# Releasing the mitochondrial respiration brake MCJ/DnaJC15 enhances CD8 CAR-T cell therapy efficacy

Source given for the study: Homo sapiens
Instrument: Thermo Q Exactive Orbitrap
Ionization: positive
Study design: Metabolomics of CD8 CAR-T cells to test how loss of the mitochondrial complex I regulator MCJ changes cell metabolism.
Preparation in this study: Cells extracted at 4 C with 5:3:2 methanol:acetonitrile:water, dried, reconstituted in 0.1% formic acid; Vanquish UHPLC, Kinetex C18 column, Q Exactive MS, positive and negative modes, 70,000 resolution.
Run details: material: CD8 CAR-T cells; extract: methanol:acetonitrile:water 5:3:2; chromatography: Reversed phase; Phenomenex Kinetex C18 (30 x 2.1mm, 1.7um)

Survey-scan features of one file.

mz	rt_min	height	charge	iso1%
476.199	0.03	1.3e4	-	-
156.138	0.04	1.4e4	-	-
244.998	0.05	1.6e4	-	-
327.008	0.05	1.5e4	-	-
170.981	0.05	1.2e4	-	-
253.972	0.06	1.8e4	-	-
193.974	0.06	1.7e4	-	-
329.005	0.06	1.7e4	-	-
182.994	0.06	1.5e4	-	-
215.164	0.06	1.4e4	-	-
361.036	0.06	1.3e4	-	-
195.174	0.06	1.4e4	-	-
326.223	0.08	2.0e4	-	-
193.989	0.08	1.8e4	-	-
175.112	0.08	1.5e4	-	-
99.080	0.08	1.5e4	-	-
161.133	0.08	1.3e4	-	-
213.006	0.09	2.5e4	-	-
127.123	0.09	2.2e4	-	-
126.990	0.09	1.6e4	-	-
194.154	0.10	1.6e4	-	-
376.259	0.10	1.6e4	-	-
105.033	0.10	1.5e4	-	-
262.165	0.10	1.5e4	-	-
183.986	0.10	2.6e4	-	-
140.982	0.10	1.7e4	-	-
113.096	0.10	1.5e4	-	-
96.961	0.10	1.4e4	-	-
185.117	0.11	2.8e4	-	-
187.126	0.11	1.4e4	-	-
147.117	0.11	1.3e4	-	-
153.033	0.13	1.4e5	-	-
520.895	0.16	1.5e5	-	-
166.934	0.17	1.6e5	-	-
580.117	0.17	1.5e5	-	-
120.066	0.17	1.5e5	-	-
144.102	0.17	1.5e5	-	-
663.313	0.17	1.3e5	-	-
200.907	0.18	1.5e5	-	-
380.970	0.18	1.4e5	-	-
300.863	0.18	1.3e5	-	-
278.880	0.18	1.2e5	-	-
261.185	0.18	8.5e4	-	-
350.984	0.19	1.4e5	-	-
414.803	0.19	9.7e4	-	-
302.018	0.19	8.5e4	-	-
330.821	0.19	8.5e4	-	-
152.037	0.19	1.2e5	-	-
512.780	0.19	1.1e5	-	-
241.031	0.19	1.1e5	-	-
399.816	0.19	9.9e4	-	-
127.039	0.19	9.7e4	-	-
97.028	0.19	5.0e4	-	-
280.035	0.20	1.2e5	-	-
279.857	0.20	1.2e5	-	-
117.023	0.20	1.0e5	-	-
375.030	0.20	9.5e4	-	-
200.925	0.20	9.2e4	-	-
309.129	0.20	8.7e4	-	-
201.932	0.20	8.1e4	-	-
113.071	0.20	7.8e4	-	-
377.834	0.20	7.6e4	-	-
499.056	0.20	7.3e4	-	-
711.069	0.20	7.1e4	-	-
256.890	0.20	7.0e4	-	-
715.064	0.20	6.9e4	-	-
446.053	0.20	6.8e4	-	-
261.037	0.20	6.6e4	-	-
448.050	0.20	6.2e4	-	-
85.028	0.20	5.9e4	-	-
267.108	0.20	5.6e4	-	-
460.837	0.20	5.4e4	-	-
297.916	0.20	4.9e4	-	-
283.263	0.20	4.3e4	-	-
105.954	0.21	1.6e5	-	-
411.865	0.21	1.6e5	-	-
267.127	0.21	1.5e5	-	-
218.943	0.21	1.4e5	-	-
438.854	0.21	1.2e5	-	-
468.816	0.21	1.2e5	-	-
300.900	0.21	8.3e4	-	-
357.850	0.21	6.7e4	-	-
277.103	0.21	6.5e4	-	-
444.056	0.21	6.0e4	-	-
255.232	0.21	5.4e4	-	-
259.957	0.21	5.3e4	-	-
290.873	0.21	5.2e4	-	-
277.884	0.21	5.2e4	-	-
245.112	0.21	5.0e4	-	-
354.915	0.21	4.5e4	-	-
315.080	0.21	4.4e4	-	-
276.899	0.21	3.8e4	-	-
223.169	0.21	3.7e4	-	-
210.128	0.21	3.6e4	-	-
266.895	0.21	3.0e4	-	-
446.834	0.21	1.5e5	-	-
160.133	0.21	1.3e5	-	-
467.808	0.21	1.2e5	-	-
275.886	0.21	1.1e5	-	-
338.050	0.21	8.7e4	-	-
124.039	0.21	7.4e4	-	-
389.941	0.21	6.4e4	-	-
94.065	0.21	4.9e4	-	-
269.982	0.22	1.4e5	-	-
231.904	0.22	1.3e5	-	-
196.961	0.22	1.3e5	-	-
148.097	0.22	1.2e5	-	-
192.032	0.22	1.2e5	-	-
354.867	0.22	1.0e5	-	-
141.066	0.22	9.3e4	-	-
241.951	0.22	8.7e4	-	-
224.128	0.22	7.5e4	-	-
414.884	0.22	7.4e4	-	-
336.906	0.22	7.1e4	-	-
156.102	0.22	7.0e4	-	-
346.862	0.22	6.0e4	-	-
116.011	0.22	4.9e4	-	-
149.029	0.22	4.5e4	-	-
385.823	0.22	4.0e4	-	-
174.149	0.22	4.0e4	-	-
304.915	0.22	3.7e4	-	-
350.860	0.22	3.4e4	-	-
436.831	0.22	2.9e4	-	-
301.954	0.22	1.4e5	-	-
452.181	0.22	1.3e5	-	-
252.918	0.22	1.1e5	-	-
383.826	0.22	1.1e5	-	-
373.911	0.22	9.9e4	-	-
206.891	0.22	9.1e4	-	-
154.942	0.22	8.9e4	-	-
308.091	0.22	7.2e4	-	-
256.940	0.22	5.2e4	-	-
188.880	0.22	5.1e4	-	-
356.865	0.22	4.4e4	-	-
334.918	0.22	4.0e4	-	-
188.925	0.22	3.4e4	-	-
293.907	0.22	3.2e4	-	-
197.154	0.22	3.2e4	-	-
172.952	0.23	6.8e4	-	-
221.117	0.23	4.8e4	-	-
234.908	0.23	4.6e4	-	-
126.055	0.23	4.6e4	-	-
294.905	0.23	3.7e4	-	-
354.012	0.23	3.4e4	-	-
239.994	0.23	1.4e5	-	-
215.016	0.23	1.2e5	-	-
294.101	0.23	1.1e5	-	-
134.060	0.23	1.0e5	-	-
340.047	0.23	7.2e4	-	-
115.087	0.23	3.2e4	-	-
102.091	0.24	1.5e5	-	-
125.071	0.24	1.4e5	-	-
322.973	0.24	1.0e5	-	-
248.149	0.24	9.4e4	-	-
350.895	0.24	7.7e4	-	-
114.055	0.24	7.1e4	-	-
289.911	0.24	5.6e4	-	-
143.082	0.24	4.8e4	-	-
299.915	0.24	4.3e4	-	-
131.082	0.24	3.9e4	-	-
300.983	0.24	3.6e4	-	-
215.139	0.24	3.5e4	-	-
149.029	0.25	4.9e4	-	-
171.101	0.25	4.8e4	-	-
268.104	0.25	1.5e5	-	-
174.124	0.25	1.5e5	-	-
235.169	0.25	1.0e5	-	-
176.092	0.25	9.4e4	-	-
322.077	0.25	7.6e4	-	-
227.201	0.25	6.8e4	-	-
158.081	0.25	6.7e4	-	-
107.060	0.25	5.3e4	-	-
97.065	0.25	3.6e4	-	-
173.081	0.25	3.5e4	-	-
111.044	0.25	3.3e4	-	-
101.071	0.25	2.5e4	-	-
174.113	0.26	1.1e5	-	-
258.133	0.26	8.1e4	-	-
230.139	0.26	7.8e4	-	-
115.075	0.26	4.3e4	-	-
129.066	0.26	3.6e4	-	-
159.084	0.26	2.3e4	-	-
415.092	0.26	1.5e5	-	-
366.003	0.26	1.3e5	-	-
309.052	0.26	1.0e5	-	-
133.099	0.26	1.0e5	-	-
216.054	0.26	9.6e4	-	-
232.027	0.26	7.8e4	-	-
268.025	0.26	7.6e4	-	-
200.055	0.26	7.3e4	-	-
139.075	0.26	7.2e4	-	-
240.008	0.26	5.4e4	-	-
128.107	0.26	4.4e4	-	-
257.081	0.27	9.3e4	-	-
166.050	0.27	9.2e4	-	-
237.048	0.27	7.7e4	-	-
265.021	0.27	7.3e4	-	-
279.956	0.27	4.4e4	-	-
210.113	0.27	3.3e4	-	-
172.133	0.27	2.7e4	-	-
